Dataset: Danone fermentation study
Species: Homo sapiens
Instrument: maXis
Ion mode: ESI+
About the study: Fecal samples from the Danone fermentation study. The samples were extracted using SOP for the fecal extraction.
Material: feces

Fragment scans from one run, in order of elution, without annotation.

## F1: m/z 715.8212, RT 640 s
- +++ (30-100%): 87.046 712.474 713.820 714.180 715.819
- ++ (5-30%): 81.031 99.080 101.097 117.091 159.141 200.120 206.136 291.218 311.882 315.209 337.105 338.067 339.393 350.726 379.725 394.247 409.279 438.272 539.347 571.414 588.388 612.925 617.413 677.446 683.944 712.145 712.200 712.579

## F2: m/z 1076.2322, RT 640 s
- +++ (30-100%): 1047.738 1073.246 1076.236
- ++ (5-30%): 81.030 87.045 101.072 140.950 261.172 312.822 338.118 341.201 429.288 572.982 596.398 1048.234 1048.310 1048.724 1053.234 1073.749 1073.806 1074.103 1074.250
- + (0-5%): 99.080 233.175 332.213 371.095 430.940 623.433 657.404 700.922 706.829 996.219 1012.009 1028.669 1047.218 1052.730

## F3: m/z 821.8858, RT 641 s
- +++ (30-100%): 819.907 821.892
- ++ (5-30%): 87.044 175.132 200.124 351.245 457.275 533.330 706.492 766.508 786.017 793.752 802.893 803.224 803.889 806.558 818.252 818.580 819.273 820.235
- + (0-5%): 157.124 204.132 423.279 481.322 650.412 785.506 786.533 798.550 803.568 817.637 818.513 818.913 819.224 820.097 820.373

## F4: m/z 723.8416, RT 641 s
- +++ (30-100%): 685.439 686.441 706.151 706.492
- ++ (5-30%): 81.032 87.045 99.081 115.075 186.124 200.120 203.128 231.157 233.179 258.165 337.100 345.230 363.909 686.393 706.822 707.141 718.169 720.491 721.520 721.569 721.862 723.839

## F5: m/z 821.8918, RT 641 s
- +++ (30-100%): 820.235 821.890
- ++ (5-30%): 81.033 87.045 204.134 337.105 374.241 499.344 706.441 706.491 787.050 803.560 806.565 818.570 819.903
- + (0-5%): 117.095 159.145 200.116 409.775 412.270 417.253 471.330 706.849 764.357 803.885 810.820 818.922 819.540

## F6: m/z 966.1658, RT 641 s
- +++ (30-100%): 966.161
- ++ (5-30%): 99.083 157.124 175.040 225.133 226.960 269.065 322.988 337.102 338.098 430.909 652.442 703.882 706.131 778.561 793.770 795.013 808.716 859.903 879.135 887.079 927.049 931.479 943.180 943.657 961.644 961.686 962.189 962.313 962.651 963.191 963.669
- + (0-5%): 117.091 512.380 805.548 899.964

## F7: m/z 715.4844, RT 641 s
- +++ (30-100%): 337.107 711.810 712.158 712.478 715.491
- ++ (5-30%): 87.045 101.094 117.094 186.133 196.858 258.168 268.971 277.179 305.199 316.170 316.202 365.136 387.236 409.272 423.263 432.263 437.272 447.295 448.990 503.330 533.324 573.349 647.574 709.875 712.680 712.792 712.961 713.481 713.835

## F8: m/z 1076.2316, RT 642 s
- +++ (30-100%): 1076.231
- ++ (5-30%): 87.043 1047.739 1048.233 1048.715 1073.267 1073.749 1074.258
- + (0-5%): 139.081 173.114 197.117 223.069 226.943 303.057 337.117 343.774 361.211 399.255 494.384 563.413 658.870 798.515 853.570 910.590 937.796 945.791 966.373 1038.219 1047.669 1049.233 1050.000 1052.710 1053.244 1053.692 1071.807 1073.623

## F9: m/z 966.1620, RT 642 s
- +++ (30-100%): 963.691 966.161
- ++ (5-30%): 87.043 212.139 227.956 300.965 329.185 331.239 337.105 339.121 365.138 371.245 401.256 425.087 430.307 563.185 640.413 670.480 706.840 765.122 841.237 922.653 931.138 942.649 943.152 943.225 943.663 961.354 961.651 962.188 962.229 962.645 963.211 964.185 964.310 964.535

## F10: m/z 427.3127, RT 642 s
- +++ (30-100%): 90.977
- ++ (5-30%): 86.096 91.042 119.956 148.008 153.956 154.996 158.969 179.118 200.953 226.958 281.928 299.126 312.935 356.933 361.012 363.992 377.269 379.938 381.965 386.983

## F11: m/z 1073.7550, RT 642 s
- +++ (30-100%): 87.045 200.126 1071.285 1073.759
- ++ (5-30%): 89.051 145.084 158.986 175.132 203.132 313.200 319.213 371.249 475.305 520.801 561.362 679.452 719.487 795.521 798.558 916.505 924.557 937.114 958.884 991.722 992.795 998.668 1047.738 1048.235 1052.720 1053.238 1053.707 1057.747 1059.237 1070.732

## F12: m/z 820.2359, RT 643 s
- +++ (30-100%): 87.045 816.068 816.563 818.583 820.233
- ++ (5-30%): 81.031 117.090 203.125 216.024 233.176 337.101 366.156 685.442 687.346 706.154 706.489 706.806 707.157 739.172 752.979 777.263 780.430 786.540 802.878 806.547 814.898 816.229 816.860 817.053 817.549 817.906 818.239

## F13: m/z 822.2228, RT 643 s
- +++ (30-100%): 820.244 820.576 822.233
- ++ (5-30%): 87.043 117.098 206.145 233.184 337.100 343.212 365.230 445.271 684.961 685.432 706.154 748.930 785.542 786.024 788.059 794.543 802.894 803.235 806.212 807.943 818.588 818.908 819.558 819.708 819.910 820.164

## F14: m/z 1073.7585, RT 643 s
- +++ (30-100%): 87.044 203.130 591.392 762.441 1053.235 1071.290 1073.755
- ++ (5-30%): 99.084 101.099 175.131 233.175 234.179 235.149 240.979 304.979 373.243 487.284 533.331 646.382 709.457 713.963 737.538 766.313 874.226 912.665 996.947 1015.448 1049.932 1050.600 1052.727 1053.766 1054.224 1062.918 1066.772 1070.784 1071.752

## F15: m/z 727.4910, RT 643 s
- +++ (30-100%): 685.439 724.820 725.157 725.496 725.831
- ++ (5-30%): 686.440 706.154 706.494 706.820 707.162 723.829 724.176 724.983
- + (0-5%): 186.121 687.446 707.486 724.522 724.686 725.049 725.406

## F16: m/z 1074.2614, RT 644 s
- +++ (30-100%): 1052.719 1074.261
- ++ (5-30%): 81.031 87.044 157.123 233.177 287.687 306.181 336.971 345.198 538.835 566.794 568.600 713.812 737.504 765.491 889.426 970.674 998.137 1029.728 1032.656 1040.256 1048.274 1053.212 1053.249 1053.697 1054.229 1070.233 1070.783 1071.268 1071.775

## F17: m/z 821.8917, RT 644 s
- +++ (30-100%): 820.233 821.895
- ++ (5-30%): 87.045 351.246 706.474 802.873 803.211 803.566 806.214 818.542 818.579 819.588 819.899
- + (0-5%): 198.124 255.009 287.685 291.212 313.202 343.222 547.391 648.888 673.479 677.449 679.474 686.460 707.449 726.201 758.548 777.529 787.047

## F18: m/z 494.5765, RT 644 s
- +++ (30-100%): 494.570
- ++ (5-30%): 492.557
- + (0-5%): 87.045 90.979 141.129 158.961 198.998 217.214 236.928 242.283 245.023 257.070 258.909 271.300 271.936 323.073 323.990 326.886 337.105 343.232 356.864 377.240 383.272 407.221 425.002 425.289 428.227 445.151 450.971 492.377

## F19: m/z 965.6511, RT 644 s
- +++ (30-100%): 965.661
- ++ (5-30%): 87.044 145.084 175.117 215.161 216.174 239.179 279.196 293.705 298.964 337.108 343.083 362.936 429.280 480.333 563.387 701.312 725.137 749.499 803.537 815.020 845.685 899.656 914.382 916.664 922.625 932.123 943.165 943.634 961.176 961.673 962.017 962.179 962.991 963.196 963.680

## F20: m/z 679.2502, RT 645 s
- +++ (30-100%): 337.106 365.138
- ++ (5-30%): 338.109 366.142 663.452 677.410
- + (0-5%): 367.137

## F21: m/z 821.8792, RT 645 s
- +++ (30-100%): 821.891
- ++ (5-30%): 81.032 87.046 200.123 505.328 786.013 797.525 802.871 803.230 817.331 818.258 818.572 818.931 819.658 819.911 820.244
- + (0-5%): 117.089 198.128 287.188 359.199 487.349 532.670 589.354 685.430 705.518 725.476 736.515 744.134 793.960 801.030 819.611

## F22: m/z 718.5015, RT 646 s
- +++ (30-100%): 87.043 233.177 715.477 715.812 716.153
- ++ (5-30%): 117.091 157.127 163.094 175.133 200.123 247.833 255.152 273.186 286.864 314.222 316.205 331.215 337.115 342.913 380.257 383.142 389.274 400.967 438.292 447.307 466.302 467.300 467.816 496.336 545.375 554.378 582.382 583.412 649.402 679.458 716.487

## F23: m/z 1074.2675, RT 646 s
- +++ (30-100%): 87.044 737.498 1052.729 1053.229 1074.263
- ++ (5-30%): 117.089 159.142 206.142 243.944 311.045 312.078 357.191 359.254 387.215 445.278 531.320 538.279 548.667 563.386 679.432 725.498 795.607 821.595 822.523 824.577 988.691 989.583 991.816 1033.265 1039.210 1045.185 1049.234 1053.709 1060.025 1070.771 1071.817

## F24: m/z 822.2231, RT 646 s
- +++ (30-100%): 820.241 822.230
- ++ (5-30%): 81.032 87.043 203.136 315.202 331.743 336.975 337.095 385.755 417.247 685.450 786.546 787.036 802.867 803.220 806.210 806.544 818.268 819.568 819.615 819.912 820.554
- + (0-5%): 278.178 316.719 338.117 359.201 380.263 563.368 740.967 751.020 774.948 779.483

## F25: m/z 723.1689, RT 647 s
- +++ (30-100%): 81.032 87.045 99.081 117.092 175.132 685.438 686.440 721.504 723.170
- ++ (5-30%): 101.097 200.122 229.143 233.176 247.831 267.182 286.862 287.185 305.872 306.206 380.248 409.277 438.289 447.293 467.310 505.339 563.376 621.418 679.462 718.507 720.494

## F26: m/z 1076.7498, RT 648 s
- +++ (30-100%): 1076.746
- ++ (5-30%): 87.044 1052.717 1073.243 1073.761 1074.266 1074.756 1074.811
- + (0-5%): 81.033 200.977 257.056 337.101 339.225 486.855 603.421 621.431 650.487 679.458 737.543 765.526 795.551 823.231 908.974 913.981 962.733 1027.716 1039.789 1040.144 1047.730 1053.240 1069.476 1072.583 1072.771 1073.569 1074.102 1075.010

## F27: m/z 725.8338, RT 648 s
- +++ (30-100%): 725.834
- ++ (5-30%): 685.436 723.496 723.844 724.177
- + (0-5%): 87.045 99.081 117.090 157.121 175.135 186.127 233.173 267.177 273.190 306.209 364.252 438.287 447.294 467.311 496.329 505.332 563.381 679.463 686.447 706.150 706.493 718.170 722.511 723.162

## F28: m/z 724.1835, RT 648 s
- +++ (30-100%): 87.044 117.090 175.134 215.148 679.469 685.439 686.445 724.177
- ++ (5-30%): 99.080 157.125 233.176 267.177 273.186 286.858 305.872 331.228 389.256 409.267 438.288 447.298 467.310 563.384 621.418 706.160 720.481

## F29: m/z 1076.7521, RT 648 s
- +++ (30-100%): 1076.744
- ++ (5-30%): 87.045 1073.264 1073.729 1074.270 1074.769
- + (0-5%): 117.091 164.924 175.136 336.844 371.243 390.281 563.375 591.385 615.104 621.418 679.464 681.481 705.018 717.480 796.550 803.622 853.600 912.625 939.641 943.010 966.672 979.813 997.213 1027.717 1036.134 1052.714 1053.292 1053.728 1069.119 1074.145

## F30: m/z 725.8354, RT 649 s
- +++ (30-100%): 725.835
- ++ (5-30%): 685.437 723.851 724.181
- + (0-5%): 81.032 87.043 99.080 117.091 175.133 233.176 267.177 273.188 305.874 325.219 331.228 363.918 383.262 389.256 402.943 438.289 447.294 467.311 496.331 563.383 621.417 679.466 686.443 718.509 722.514 723.163 723.499

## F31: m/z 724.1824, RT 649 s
- +++ (30-100%): 87.045 117.091 175.133 496.339 505.333 679.461 685.436 686.437 724.180
- ++ (5-30%): 81.031 101.097 215.149 244.167 273.187 305.873 345.237 380.244 389.254 409.274 438.290 447.292 467.313 525.357 525.856 621.418

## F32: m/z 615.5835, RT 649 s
- +++ (30-100%): 615.583
- ++ (5-30%): 612.411
- + (0-5%): 87.045 140.042 165.114 170.093 177.115 204.988 267.076 337.103 338.103 344.755 345.230 346.228 365.133 394.948 413.176 488.500 488.933 545.406 549.370 561.079 573.364 575.369 611.898 612.918 613.251 613.362 613.753 613.898

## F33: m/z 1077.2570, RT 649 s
- +++ (30-100%): 1075.734 1077.252
- ++ (5-30%): 1073.247 1074.277 1074.777 1075.268
- + (0-5%): 117.088 222.261 313.206 337.105 366.134 505.328 563.385 564.392 621.423 692.902 737.505 738.515 795.548 803.556 853.600 912.592 946.025 969.669 1009.777 1027.719 1052.707 1053.232 1068.632 1071.748 1072.816 1073.304 1073.733 1074.036 1075.533 1075.662

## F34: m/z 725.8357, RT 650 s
- +++ (30-100%): 725.834
- ++ (5-30%): 685.439 723.846 724.181
- + (0-5%): 87.045 99.081 101.097 117.093 157.125 175.136 215.144 233.176 244.168 247.832 267.178 273.188 306.212 325.224 438.289 447.294 467.310 467.808 496.333 505.344 525.356 563.383 621.419 679.461 686.440 718.169 718.509 723.503

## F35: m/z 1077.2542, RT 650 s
- +++ (30-100%): 1077.257
- ++ (5-30%): 1073.753 1074.284 1074.768 1075.276 1075.735
- + (0-5%): 87.044 99.082 197.113 200.122 359.204 390.198 424.987 447.288 563.378 617.924 680.455 726.512 737.502 795.564 854.507 854.596 879.948 911.641 976.029 1028.712 1038.236 1048.295 1054.216 1072.749 1073.085 1073.241 1074.637 1074.849 1075.561 1075.630

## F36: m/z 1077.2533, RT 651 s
- +++ (30-100%): 1077.256
- ++ (5-30%): 1074.274 1074.776 1075.289 1075.728
- + (0-5%): 87.046 350.211 365.111 389.268 448.293 533.046 563.382 574.367 619.403 621.426 622.424 679.476 681.472 726.826 735.497 737.491 739.349 795.549 853.552 853.598 911.629 1009.437 1027.721 1046.699 1052.740 1072.817 1073.235 1073.669 1073.728 1074.157 1075.203

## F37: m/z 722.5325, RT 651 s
- +++ (30-100%): 81.030 87.044 99.081 117.091 175.137 186.131 233.174 247.828 286.860 305.874 325.223 331.222 363.914 389.250 438.292 447.295 467.305 467.809 496.333 496.835 505.340 525.367 525.855 554.377 563.372 621.415 679.461 685.444 719.490

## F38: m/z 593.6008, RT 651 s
- +++ (30-100%): 310.313 593.597
- ++ (5-30%): 226.951 309.332 311.313 327.335 337.110 590.743 591.370
- + (0-5%): 120.978 123.120 142.029 147.115 158.964 241.027 271.053 283.278 323.305 325.209 329.240 329.307 337.374 338.348 373.198 387.053 406.254 409.152 443.359 468.231 527.938 559.879 590.552 591.402 591.481 592.035

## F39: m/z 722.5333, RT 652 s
- +++ (30-100%): 87.044 99.081 117.091 186.125 215.144 233.175 244.164 247.833 273.186 305.874 325.222 344.904 345.238 363.911 380.245 383.265 389.255 409.271 438.291 447.294 467.310 496.331 505.336 525.853 554.371 563.379 621.417 679.460 685.440 718.507

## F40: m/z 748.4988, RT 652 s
- +++ (30-100%): 725.499 725.836 726.164
- ++ (5-30%): 87.044 186.142 329.209 337.105 365.141 701.489 725.733 726.492 726.826 744.496 744.811 745.167 745.504 745.846 748.504
- + (0-5%): 101.074 206.136 240.239 252.278 439.329 496.342 502.790 616.585 659.441 706.480 724.811 725.159 725.927 726.061 744.049 746.042 746.845
